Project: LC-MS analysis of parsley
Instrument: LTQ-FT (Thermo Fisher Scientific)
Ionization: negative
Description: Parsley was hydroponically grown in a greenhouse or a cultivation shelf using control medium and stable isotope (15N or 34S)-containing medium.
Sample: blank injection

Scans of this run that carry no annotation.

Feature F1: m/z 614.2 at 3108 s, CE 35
peak 470.5 3986; peak 489.5 6249; peak 508.0 682; peak 517.7 362; peak 530.0 2954
peak 536.1 1825; peak 552.3 1276; peak 567.9 2519; peak 568.7 1231; peak 569.9 1736
peak 571.1 604; peak 577.7 746; peak 586.4 745; peak 591.3 4428; peak 595.8 9999
peak 605.1 9921

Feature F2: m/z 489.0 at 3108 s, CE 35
peak 381.1 9999; peak 393.0 297; peak 427.1 206; peak 442.2 589; peak 443.7 596
peak 445.2 370; peak 452.2 769; peak 453.6 277; peak 470.9 1352; peak 479.4 325
peak 480.4 320

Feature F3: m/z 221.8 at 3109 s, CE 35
peak 137.3 646; peak 159.1 5288; peak 160.1 878; peak 177.1 5615; peak 178.3 458
peak 194.3 305; peak 203.9 9999; peak 205.0 716; peak 221.9 818

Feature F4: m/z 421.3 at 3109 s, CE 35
peak 191.4 253; peak 274.8 245; peak 277.1 310; peak 285.9 709; peak 293.1 206
peak 301.1 533; peak 311.2 593; peak 321.3 1716; peak 326.3 814; peak 339.4 1341
peak 344.9 258; peak 353.3 218; peak 358.0 284; peak 360.3 444; peak 375.3 9999
peak 376.3 271; peak 377.0 1787; peak 378.1 1125; peak 383.9 3181; peak 385.2 2308
peak 386.3 1932; peak 390.8 1015; peak 403.0 1728; peak 405.4 271; peak 406.8 257
peak 412.5 284; peak 421.1 231

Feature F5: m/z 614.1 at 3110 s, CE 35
peak 455.8 4191; peak 502.0 3144; peak 521.9 1133; peak 532.1 5795; peak 535.5 877
peak 540.3 2915; peak 554.2 3269; peak 567.7 9999; peak 570.0 2785; peak 578.4 3752
peak 587.7 943; peak 596.4 4140; peak 597.2 4597; peak 605.6 9066

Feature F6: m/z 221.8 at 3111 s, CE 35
peak 159.1 1520; peak 160.2 460; peak 175.9 373; peak 177.1 3027; peak 178.1 911
peak 185.9 442; peak 203.9 9999; peak 222.0 530

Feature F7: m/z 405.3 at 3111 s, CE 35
peak 215.3 485; peak 241.2 446; peak 247.2 295; peak 264.9 239; peak 309.0 291
peak 310.2 240; peak 312.9 655; peak 315.5 363; peak 331.1 231; peak 334.3 267
peak 337.0 1007; peak 341.3 2671; peak 342.2 259; peak 359.3 9999; peak 361.1 1736
peak 365.3 690; peak 369.0 540; peak 370.3 1075; peak 371.6 231; peak 385.0 455
peak 387.2 3496; peak 388.1 307; peak 389.3 215

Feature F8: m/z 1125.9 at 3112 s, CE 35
peak 1104.2 9999

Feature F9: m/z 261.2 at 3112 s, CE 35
peak 217.2 265; peak 243.2 9999

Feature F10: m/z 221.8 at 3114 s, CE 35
peak 123.2 491; peak 149.0 295; peak 152.8 269; peak 158.0 277; peak 159.1 3899
peak 177.1 2331; peak 178.1 1084; peak 179.1 222; peak 185.0 565; peak 185.9 582
peak 193.3 265; peak 203.9 9999; peak 205.3 666; peak 221.9 454

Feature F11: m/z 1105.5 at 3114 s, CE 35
peak 876.1 1004; peak 1031.2 3720; peak 1049.1 1703; peak 1086.2 9999; peak 1096.0 2971
peak 1097.4 1474

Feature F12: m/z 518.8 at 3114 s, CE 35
peak 422.9 1472; peak 427.3 674; peak 430.4 4040; peak 444.6 793; peak 446.1 1304
peak 447.0 702; peak 454.2 1277; peak 456.1 2983; peak 458.2 1615; peak 459.3 1220
peak 462.3 511; peak 462.9 706; peak 472.3 9403; peak 473.1 4121; peak 475.0 2248
peak 481.5 1001; peak 482.1 9999; peak 483.2 1653; peak 495.6 577; peak 500.8 5263
peak 502.3 531; peak 504.0 594

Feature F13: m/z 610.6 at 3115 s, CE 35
peak 272.0 1570; peak 283.1 1662; peak 292.1 7783; peak 392.5 1902; peak 462.1 1525
peak 512.3 2105; peak 514.1 1997; peak 515.0 2398; peak 541.6 5968; peak 544.6 1392
peak 554.8 2706; peak 564.3 4027; peak 572.3 2169; peak 575.4 2051; peak 583.7 3003
peak 592.1 9999; peak 593.0 8222; peak 593.7 1446; peak 595.2 2031

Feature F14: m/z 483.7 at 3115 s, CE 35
peak 293.4 1367; peak 310.9 4877; peak 340.4 1964; peak 353.1 1245; peak 357.0 3388
peak 370.2 3359; peak 414.9 1450; peak 422.3 4638; peak 426.9 1061; peak 436.9 3838
peak 437.8 9999; peak 439.1 6215; peak 439.9 3913; peak 441.6 3264; peak 443.2 2998
peak 445.3 3813; peak 448.1 8549; peak 451.9 7094; peak 453.9 2464; peak 455.9 1141
peak 463.2 4336; peak 464.9 6259; peak 466.1 7431; peak 474.8 2920

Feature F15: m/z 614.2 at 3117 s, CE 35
peak 242.9 629; peak 275.3 2890; peak 514.8 1173; peak 517.4 557; peak 537.9 1904
peak 539.8 1327; peak 545.7 1417; peak 549.1 214; peak 558.0 586; peak 567.5 280
peak 568.2 908; peak 569.4 411; peak 570.6 615; peak 592.3 1719; peak 594.3 279
peak 595.0 790; peak 596.2 9999; peak 605.3 1108; peak 613.9 1653

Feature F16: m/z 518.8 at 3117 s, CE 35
peak 235.1 2563; peak 284.0 975; peak 343.2 860; peak 369.1 1243; peak 371.9 299
peak 402.2 1706; peak 413.5 699; peak 422.7 998; peak 427.8 964; peak 440.6 3967
peak 444.4 2405; peak 446.2 1594; peak 453.5 882; peak 456.0 2483; peak 456.8 3086
peak 472.5 914; peak 473.4 976; peak 475.4 3686; peak 482.0 9325; peak 483.1 9999
peak 492.3 3623; peak 500.9 1102; peak 506.4 2142

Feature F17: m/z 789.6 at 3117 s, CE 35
peak 370.9 522; peak 574.9 977; peak 665.0 372; peak 681.1 1110; peak 696.9 1643
peak 698.0 1052; peak 717.8 1056; peak 754.1 3318; peak 765.7 1799; peak 767.2 9999
peak 771.0 2888; peak 775.6 3767

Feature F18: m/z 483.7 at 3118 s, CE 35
peak 228.0 806; peak 255.4 1337; peak 279.2 2197; peak 337.6 418; peak 355.0 1102
peak 364.4 651; peak 378.8 6572; peak 396.1 768; peak 398.2 1117; peak 403.4 962
peak 415.5 3606; peak 421.0 712; peak 429.1 690; peak 433.1 1102; peak 437.0 6493
peak 438.0 2210; peak 439.1 1609; peak 440.9 4311; peak 442.1 532; peak 443.9 908
peak 448.2 9999; peak 458.2 379; peak 460.9 556; peak 465.4 7001; peak 466.4 3325
peak 472.8 3635

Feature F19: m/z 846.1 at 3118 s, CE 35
peak 681.6 2539; peak 731.6 3247; peak 749.1 3413; peak 757.9 1487; peak 771.8 1299
peak 794.7 9315; peak 810.3 3003; peak 827.3 1153; peak 828.0 9999; peak 838.2 8080

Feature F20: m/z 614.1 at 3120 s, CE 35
peak 263.1 1340; peak 366.9 1410; peak 396.4 1191; peak 432.3 1664; peak 445.6 2043
peak 453.7 711; peak 458.0 1747; peak 468.1 1826; peak 484.3 786; peak 516.8 3440
peak 517.7 1026; peak 523.9 537; peak 542.3 1716; peak 552.0 4338; peak 563.0 1452
peak 566.6 693; peak 567.8 1027; peak 568.8 4428; peak 570.5 2044; peak 578.9 2536
peak 588.8 1178; peak 595.1 1854; peak 596.0 9999

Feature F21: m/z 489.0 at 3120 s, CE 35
peak 179.0 212; peak 318.0 239; peak 381.0 9999; peak 392.1 284; peak 393.2 387
peak 402.2 313; peak 414.0 303; peak 421.4 272; peak 442.3 1470; peak 443.4 1608
peak 445.1 935; peak 452.2 948; peak 452.9 225; peak 470.8 426; peak 480.4 1236

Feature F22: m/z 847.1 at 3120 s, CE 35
peak 537.3 7118; peak 658.1 3452; peak 744.9 3037; peak 809.4 2130; peak 828.6 9999
peak 846.8 2900

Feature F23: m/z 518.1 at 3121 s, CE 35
peak 370.1 438; peak 381.2 596; peak 405.7 968; peak 437.1 2073; peak 446.4 693
peak 454.4 1172; peak 455.0 594; peak 457.0 799; peak 472.0 4860; peak 473.7 1648
peak 480.3 1402; peak 482.1 9999; peak 482.7 567; peak 487.2 294; peak 499.7 1821
peak 503.0 1319; peak 508.7 1949; peak 509.5 443; peak 517.8 1736

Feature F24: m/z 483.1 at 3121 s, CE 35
peak 153.2 1053; peak 175.8 2120; peak 283.0 1839; peak 284.1 1196; peak 294.1 1121
peak 296.1 2651; peak 320.1 1492; peak 330.9 1051; peak 333.3 841; peak 355.9 1313
peak 364.0 1739; peak 365.9 1052; peak 371.2 3037; peak 376.8 1209; peak 385.2 927
peak 387.0 923; peak 392.0 878; peak 393.1 739; peak 401.6 957; peak 406.8 730
peak 410.9 3698; peak 414.9 601; peak 415.5 1776; peak 422.5 3005; peak 423.2 627
peak 428.2 2519; peak 437.1 9999; peak 437.8 593; peak 439.3 3342; peak 440.4 1014
peak 446.4 4172; peak 465.4 1509; peak 466.1 1315; peak 468.5 745; peak 472.5 1080
peak 473.9 2527

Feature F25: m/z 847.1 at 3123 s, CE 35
peak 581.3 1158; peak 590.7 2060; peak 755.2 2695; peak 778.8 1467; peak 787.9 2391
peak 811.0 5400; peak 824.5 4399; peak 847.3 9999

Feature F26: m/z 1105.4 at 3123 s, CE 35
peak 1045.2 921; peak 1080.8 9853; peak 1086.3 2257; peak 1097.0 9999

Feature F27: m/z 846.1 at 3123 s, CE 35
peak 517.2 9999; peak 585.5 3667; peak 716.2 987; peak 749.4 1927; peak 785.7 5917
peak 787.3 1092; peak 800.0 2912; peak 801.1 2556; peak 809.9 6611; peak 826.0 3950
peak 827.5 2019; peak 828.9 2815

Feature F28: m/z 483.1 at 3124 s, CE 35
peak 181.8 4248; peak 252.9 2424; peak 272.9 2462; peak 335.1 1385; peak 337.2 1800
peak 367.3 480; peak 374.4 549; peak 393.0 4282; peak 395.4 698; peak 399.2 1518
peak 403.2 1083; peak 409.1 3364; peak 411.6 654; peak 415.0 1889; peak 419.0 1394
peak 436.8 9472; peak 437.4 918; peak 439.0 3005; peak 443.3 2254; peak 453.0 4060
peak 457.0 4216; peak 459.8 6039; peak 462.9 1063; peak 464.3 2553; peak 465.0 9999
peak 465.9 2499; peak 482.8 745

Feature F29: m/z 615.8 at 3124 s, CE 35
peak 447.1 765; peak 476.3 4711; peak 482.3 2323; peak 527.5 1391; peak 531.1 2944
peak 547.5 1717; peak 560.0 5131; peak 566.0 5146; peak 567.4 2619; peak 569.2 9999
peak 570.2 5253; peak 571.9 1345; peak 574.4 6694; peak 585.0 4807; peak 597.4 5312
peak 598.1 2756; peak 598.8 1350

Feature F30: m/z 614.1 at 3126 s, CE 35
peak 273.3 461; peak 334.9 950; peak 353.5 1334; peak 391.4 1522; peak 454.0 368
peak 455.3 1291; peak 500.3 960; peak 533.0 1324; peak 550.5 649; peak 558.7 2568
peak 567.9 3947; peak 570.6 9999; peak 576.2 2541; peak 577.7 3296; peak 583.3 731
peak 594.0 430; peak 595.9 4016; peak 597.1 544; peak 599.1 835; peak 605.6 3349

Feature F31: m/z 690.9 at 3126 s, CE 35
peak 453.3 1249; peak 479.4 395; peak 548.9 518; peak 558.1 1039; peak 578.9 763
peak 581.0 3984; peak 590.1 1450; peak 594.9 1583; peak 606.3 887; peak 611.8 1892
peak 621.2 2336; peak 624.0 1943; peak 627.1 702; peak 634.9 548; peak 647.5 1490
peak 672.8 9999; peak 673.7 1317; peak 676.8 978; peak 690.8 1148

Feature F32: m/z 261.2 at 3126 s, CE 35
peak 216.9 256; peak 243.2 9999; peak 245.2 237

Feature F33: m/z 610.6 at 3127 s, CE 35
peak 302.1 2347; peak 510.1 2812; peak 536.1 1171; peak 542.3 454; peak 543.1 2751
peak 546.0 2392; peak 547.1 1445; peak 560.5 4233; peak 563.7 9999; peak 564.9 3286
peak 567.1 3056; peak 572.4 5014; peak 574.2 1019; peak 575.4 998; peak 579.9 5771
peak 589.4 3420; peak 592.3 7782; peak 592.9 4294; peak 600.6 959; peak 602.1 3813
peak 604.8 2048; peak 610.9 6860

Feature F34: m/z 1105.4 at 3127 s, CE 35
peak 1020.0 1849; peak 1086.1 9999

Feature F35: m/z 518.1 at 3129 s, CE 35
peak 215.0 699; peak 261.2 360; peak 271.1 1485; peak 376.0 915; peak 395.5 666
peak 413.1 2496; peak 430.5 593; peak 434.1 530; peak 442.0 701; peak 444.6 585
peak 445.3 662; peak 446.4 363; peak 449.8 2756; peak 450.8 1210; peak 458.2 642
peak 472.0 575; peak 478.6 830; peak 480.0 3579; peak 482.2 6923; peak 498.2 3222
peak 499.9 9999; peak 501.2 501; peak 509.4 1728

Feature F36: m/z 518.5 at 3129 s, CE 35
peak 227.1 1349; peak 391.3 1122; peak 404.2 626; peak 423.3 1156; peak 428.0 898
peak 442.2 1256; peak 446.2 5952; peak 447.6 1156; peak 450.2 3047; peak 456.3 806
peak 460.9 1214; peak 472.1 8505; peak 474.4 3332; peak 482.4 9999; peak 490.0 626
peak 496.6 6508; peak 499.8 4523; peak 500.6 6049; peak 501.2 1072; peak 509.9 2213

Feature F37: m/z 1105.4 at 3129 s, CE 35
peak 919.0 2364; peak 956.0 2661; peak 1017.9 1315; peak 1040.8 5678; peak 1060.4 2824
peak 1077.0 9999; peak 1086.8 4509

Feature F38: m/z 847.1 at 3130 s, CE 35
peak 700.7 3757; peak 731.5 2213; peak 746.8 972; peak 762.1 6484; peak 782.6 1745
peak 801.0 3352; peak 811.2 1254; peak 828.9 9999

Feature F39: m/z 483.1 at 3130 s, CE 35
peak 183.9 607; peak 293.0 1377; peak 311.3 684; peak 334.3 986; peak 368.2 1145
peak 390.4 1136; peak 395.8 941; peak 403.5 1243; peak 407.0 1484; peak 410.4 1147
peak 411.1 1621; peak 419.8 3488; peak 421.2 1369; peak 422.3 1214; peak 425.1 3762
peak 436.7 3259; peak 437.3 2313; peak 438.8 9999; peak 439.6 2318; peak 446.5 4172
peak 448.0 1864; peak 460.9 4135; peak 463.2 1211; peak 465.6 830; peak 466.5 520
peak 474.9 954

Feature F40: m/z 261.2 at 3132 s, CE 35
peak 215.0 243; peak 243.1 9999; peak 245.1 242
